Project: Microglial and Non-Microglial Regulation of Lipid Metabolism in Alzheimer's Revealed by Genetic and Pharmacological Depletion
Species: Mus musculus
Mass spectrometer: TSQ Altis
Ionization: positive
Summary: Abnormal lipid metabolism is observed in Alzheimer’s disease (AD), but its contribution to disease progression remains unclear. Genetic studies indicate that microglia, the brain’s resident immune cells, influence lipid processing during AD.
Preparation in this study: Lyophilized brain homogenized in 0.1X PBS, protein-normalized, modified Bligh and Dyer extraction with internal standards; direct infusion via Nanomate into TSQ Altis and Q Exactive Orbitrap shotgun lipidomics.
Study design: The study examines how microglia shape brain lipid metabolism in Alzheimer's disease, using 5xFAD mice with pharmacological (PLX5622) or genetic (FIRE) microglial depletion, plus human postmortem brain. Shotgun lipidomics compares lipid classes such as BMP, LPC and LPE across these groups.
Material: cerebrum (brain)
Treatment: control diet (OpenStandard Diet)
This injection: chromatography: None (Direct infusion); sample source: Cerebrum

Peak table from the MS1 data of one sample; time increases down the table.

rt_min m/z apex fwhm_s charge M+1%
0.09 715.6 3.8e5 24 - -
0.09 728.0 2.6e5 5 - -
0.09 958.2 2.4e5 6 - -
0.09 640.6 2.2e5 7 - -
0.11 831.0 3.9e5 6 - -
0.11 969.1 2.5e5 8 - -
0.11 627.4 2.4e5 36 - -
0.12 924.4 3.5e5 14 - -
0.13 713.8 3.1e5 6 - -
0.13 975.4 2.3e5 24 - -
0.13 662.2 2.0e5 9 - -
0.15 872.7 2.9e5 10 - -
0.15 966.2 2.4e5 36 - -
0.15 864.0 2.0e5 36 - -
0.16 688.1 2.8e5 13 - -
0.16 889.8 2.4e5 8 - -
0.17 617.4 3.4e5 23 - -
0.17 939.7 2.8e5 37 - -
0.17 980.7 2.7e5 23 - -
0.19 707.2 3.7e5 6 - -
0.19 853.1 2.9e5 20 - -
0.19 869.2 2.6e5 5 - -
0.19 976.4 2.5e5 10 - -
0.19 859.3 2.2e5 5 - -
0.19 658.1 1.5e5 6 - -
0.20 867.3 2.7e5 10 - -
0.20 879.3 2.5e5 12 - -
0.20 983.3 1.8e5 5 - -
0.20 889.1 1.8e5 3 - -
0.20 609.9 1.4e5 42 - -
0.21 751.8 4.6e5 7 - -
0.21 985.9 2.8e5 15 - -
0.21 647.0 2.3e5 3 - -
0.21 965.8 1.9e5 15 - -
0.23 930.7 3.5e5 12 1 70
0.23 943.4 2.5e5 27 - -
0.23 932.7 2.4e5 16 - -
0.23 913.2 2.3e5 6 - -
0.23 940.1 1.9e5 8 - -
0.23 919.2 1.8e5 9 - -
0.23 606.9 1.3e5 12 - -
0.24 745.1 3.4e5 9 - -
0.24 994.7 2.0e5 11 - -
0.24 612.5 1.6e5 31 - -
0.25 750.9 5.5e5 11 - -
0.25 874.6 3.7e5 9 - -
0.25 728.3 2.8e5 11 - -
0.25 706.5 2.7e5 15 - -
0.25 659.7 2.3e5 26 - -
0.25 931.2 2.1e5 10 - -
0.25 989.1 2.1e5 15 - -
0.25 958.3 1.9e5 11 - -
0.27 845.5 3.3e5 4 - -
0.27 922.3 3.1e5 10 - -
0.27 886.3 2.6e5 5 - -
0.27 952.2 2.2e5 13 - -
0.27 602.1 1.9e5 14 - -
0.27 615.8 1.5e5 7 - -
0.28 969.1 4.7e5 5 1 61
0.28 884.6 3.4e5 32 - -
0.28 956.4 2.6e5 6 - -
0.28 872.2 2.4e5 8 - -
0.28 891.9 2.3e5 22 - -
0.28 677.8 2.0e5 24 - -
0.28 619.8 1.3e5 22 - -
0.29 887.8 3.3e5 8 - -
0.29 729.8 2.8e5 6 - -
0.29 922.8 2.5e5 33 - -
0.29 964.4 2.2e5 15 - -
0.29 640.3 1.9e5 35 - -
0.29 972.2 1.9e5 12 - -
0.29 638.2 7.8e4 6 - -
0.31 667.5 2.9e5 9 - -
0.31 940.9 2.8e5 10 - -
0.31 866.8 2.5e5 9 - -
0.31 641.7 2.0e5 14 - -
0.31 609.0 1.7e5 31 - -
0.31 937.7 1.7e5 10 - -
0.31 945.4 1.6e5 6 - -
0.32 889.4 3.3e5 10 - -
0.32 711.8 2.8e5 6 - -
0.32 957.8 2.4e5 12 - -
0.33 902.2 2.6e5 10 - -
0.33 974.3 2.6e5 10 - -
0.33 617.0 2.6e5 6 - -
0.33 989.9 2.5e5 33 - -
0.33 851.2 2.4e5 7 - -
0.33 982.9 2.3e5 17 - -
0.33 905.0 2.3e5 6 - -
0.33 612.9 2.0e5 5 - -
0.33 661.7 2.0e5 6 - -
0.33 626.3 1.2e5 4 - -
0.35 691.5 3.6e5 21 - -
0.35 894.9 3.2e5 23 - -
0.35 935.0 2.4e5 16 1 82
0.35 948.1 2.3e5 14 - -
0.35 918.8 2.2e5 6 - -
0.35 967.1 2.2e5 11 - -
0.35 875.1 1.9e5 14 - -
0.35 885.0 1.9e5 4 - -
0.36 916.5 2.9e5 18 - -
0.36 925.3 2.9e5 20 - -
0.36 934.3 2.5e5 27 - -
0.36 911.6 2.5e5 26 - -
0.36 718.2 2.5e5 16 - -
0.36 978.6 2.4e5 16 - -
0.36 879.2 2.4e5 10 - -
0.36 903.9 2.3e5 5 - -
0.36 648.3 2.0e5 10 - -
0.37 744.6 4.5e5 44 - -
0.37 877.9 2.6e5 14 - -
0.37 960.0 2.4e5 13 - -
0.37 881.2 2.2e5 7 - -
0.37 947.1 1.9e5 12 - -
0.39 721.2 5.0e5 6 - -
0.39 720.4 3.5e5 14 - -
0.39 928.3 2.9e5 6 - -
0.39 889.6 2.8e5 11 - -
0.39 921.9 2.7e5 7 - -
0.39 690.6 2.6e5 7 - -
0.39 893.7 2.6e5 38 - -
0.39 614.1 2.6e5 6 - -
0.39 629.7 2.5e5 11 - -
0.39 953.1 2.5e5 18 - -
0.39 940.7 2.4e5 27 - -
0.39 952.1 2.3e5 23 - -
0.39 918.4 1.8e5 5 - -
0.39 626.6 1.5e5 15 - -
0.40 714.0 3.5e5 9 - -
0.40 887.6 2.7e5 26 - -
0.40 995.0 2.5e5 8 - -
0.40 924.0 2.5e5 24 - -
0.40 926.3 2.4e5 19 - -
0.40 970.4 2.2e5 19 - -
0.40 976.7 2.1e5 15 - -
0.40 637.8 1.6e5 17 - -
0.40 606.0 1.2e5 4 - -
0.41 914.1 3.9e5 10 - -
0.41 870.1 2.4e5 14 - -
0.43 963.2 2.8e5 38 - -
0.43 637.0 1.8e5 23 - -
0.44 859.7 3.1e5 43 - -
0.44 611.3 1.8e5 9 - -
0.44 638.5 1.7e5 23 - -
0.45 749.0 1.1e6 6 - -
0.45 601.6 2.7e5 16 - -
0.45 629.0 2.3e5 15 - -
0.45 909.3 2.0e5 6 - -
0.47 984.0 2.5e5 7 - -
0.47 932.7 2.1e5 19 - -
0.47 996.0 2.0e5 8 - -
0.47 872.8 1.9e5 5 - -
0.48 996.5 3.2e5 13 - -
0.48 898.2 2.7e5 15 - -
0.48 729.0 2.2e5 13 - -
0.49 933.5 3.0e5 23 - -
0.49 985.6 2.8e5 44 - -
0.49 930.2 2.7e5 18 - -
0.49 907.0 2.5e5 26 - -
0.49 856.4 2.5e5 9 - -
0.49 972.4 2.4e5 22 - -
0.49 909.9 2.3e5 20 - -
0.49 882.0 2.0e5 9 - -
0.49 606.3 1.5e5 7 - -
0.51 716.1 3.6e5 13 - -
0.51 873.7 3.3e5 21 - -
0.51 871.2 3.0e5 10 - -
0.51 971.0 2.9e5 4 - -
0.51 707.0 2.5e5 8 - -
0.51 928.7 2.3e5 20 - -
0.51 950.0 2.2e5 18 - -
0.51 905.0 2.1e5 11 - -
0.51 686.5 1.9e5 17 - -
0.51 949.0 1.9e5 20 - -
0.51 989.5 1.8e5 7 - -
0.51 614.3 1.8e5 34 - -
0.51 616.9 1.8e5 7 - -
0.51 663.8 1.4e5 18 - -
0.52 746.2 8.4e5 10 - -
0.52 859.4 2.7e5 10 - -
0.52 953.6 2.4e5 22 - -
0.52 933.7 2.4e5 13 - -
0.52 962.2 2.3e5 22 - -
0.52 986.9 2.1e5 21 - -
0.52 678.0 2.1e5 9 - -
0.52 655.1 2.0e5 14 - -
0.52 982.0 2.0e5 11 - -
0.52 648.0 1.8e5 19 - -
0.52 666.0 1.6e5 10 - -
0.53 917.3 2.3e5 10 - -
0.53 647.5 2.2e5 15 - -
0.53 937.3 2.2e5 30 - -
0.53 634.8 1.9e5 14 - -
0.53 606.7 1.7e5 11 - -
0.53 641.0 1.6e5 13 - -
0.53 666.3 1.5e5 30 - -
0.55 636.0 2.5e5 5 - -
0.55 959.7 2.4e5 27 - -
0.55 686.1 1.5e5 11 - -
0.56 946.7 3.7e5 7 - -
